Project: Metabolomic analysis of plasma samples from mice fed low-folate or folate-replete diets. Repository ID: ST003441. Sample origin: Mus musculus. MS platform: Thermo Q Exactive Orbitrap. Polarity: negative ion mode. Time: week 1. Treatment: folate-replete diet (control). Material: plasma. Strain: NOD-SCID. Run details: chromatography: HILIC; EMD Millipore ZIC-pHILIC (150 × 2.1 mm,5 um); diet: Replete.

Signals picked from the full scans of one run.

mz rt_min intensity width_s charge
172.831 10.22 4.0e4 14 -
208.935 10.24 3.2e5 28 -
210.932 10.24 1.4e5 25 -
288.909 10.24 7.1e4 27 -
174.962 10.24 5.8e4 26 -
220.808 10.24 4.3e4 9 -
164.057 10.26 2.5e5 14 -
74.025 10.26 4.9e4 36 -
503.163 10.28 4.9e4 27 -
293.892 10.28 4.2e4 31 -
235.954 10.28 3.8e4 26 -
91.022 10.30 4.3e5 11 -
296.087 10.30 3.1e5 12 1
234.922 10.30 8.5e4 25 -
318.069 10.30 7.9e4 13 -
277.057 10.30 5.9e4 27 -
296.075 10.30 5.4e4 12 -
467.142 10.30 4.9e4 21 -
128.036 10.32 3.3e5 22 1
155.947 10.32 1.9e5 25 -
96.978 10.32 1.8e5 124 -
122.025 10.32 1.1e5 11 -
256.094 10.32 9.6e4 12 -
377.205 10.32 4.8e4 9 -
136.992 10.32 4.5e4 68 -
94.984 10.32 4.3e4 24 -
173.958 10.34 3.9e5 26 -
210.029 10.34 2.3e5 11 -
166.015 10.34 1.7e5 9 -
357.105 10.34 1.2e5 12 -
232.011 10.34 1.2e5 12 -
78.959 10.34 1.0e5 20 -
231.998 10.34 4.1e4 8 -
203.068 10.36 1.9e5 11 -
185.057 10.36 1.7e5 9 -
112.041 10.36 1.2e5 18 -
156.944 10.36 1.2e5 26 -
133.014 10.36 8.3e4 12 -
253.033 10.36 3.9e4 9 -
303.132 10.37 4.6e5 12 1
193.036 10.37 2.8e5 12 -
225.050 10.37 6.2e4 11 -
103.004 10.37 5.2e4 17 -
325.114 10.37 5.2e4 13 -
251.004 10.39 1.6e5 9 -
74.994 10.39 1.0e5 78 -
296.039 10.39 5.4e4 14 -
250.008 10.39 4.7e4 9 -
172.955 10.39 4.0e4 13 -
243.099 10.39 3.7e4 17 -
258.921 10.41 2.3e5 44 -
174.955 10.41 2.3e5 27 -
222.008 10.41 1.7e5 9 -
198.955 10.41 1.7e5 72 -
175.025 10.41 1.0e5 12 -
328.982 10.41 8.2e4 9 -
257.925 10.41 7.1e4 36 -
220.937 10.41 4.3e4 37 -
259.921 10.41 4.3e4 45 -
73.030 10.43 1.4e5 25 -
310.903 10.43 1.4e5 27 -
134.973 10.43 6.9e4 32 -
188.940 10.43 6.7e4 27 -
246.930 10.43 5.8e4 23 -
204.914 10.43 5.4e4 27 -
292.892 10.45 2.2e5 26 -
336.899 10.45 1.6e5 43 -
233.925 10.45 1.4e5 26 -
194.940 10.45 1.1e5 30 -
140.966 10.45 8.8e4 34 -
276.932 10.45 8.2e4 38 -
122.968 10.45 7.8e4 36 -
258.039 10.45 7.6e4 11 -
280.903 10.45 6.7e4 20 -
358.881 10.45 6.7e4 28 1
206.047 10.45 5.8e4 36 -
406.903 10.45 4.7e4 51 -
168.991 10.45 4.6e4 11 -
370.870 10.45 4.3e4 21 -
313.932 10.45 4.3e4 27 -
335.903 10.45 4.2e4 40 -
320.896 10.45 4.0e4 34 -
327.033 10.45 3.9e4 11 -
156.955 10.45 3.8e4 28 -
180.959 10.47 1.0e5 33 -
260.024 10.47 7.7e4 12 -
132.985 10.47 4.1e4 33 -
396.866 10.47 3.9e4 37 -
162.960 10.49 1.1e5 26 -
298.914 10.49 7.7e4 36 -
296.764 10.49 6.7e4 103 -
152.971 10.49 5.2e4 23 -
391.983 10.49 4.7e4 20 -
268.072 10.49 3.8e4 21 -
134.961 10.51 9.8e4 34 -
83.014 10.51 8.1e4 21 -
228.932 10.51 6.1e4 27 -
140.978 10.51 5.4e4 27 -
284.974 10.53 9.1e4 18 -
364.986 10.53 6.8e4 14 -
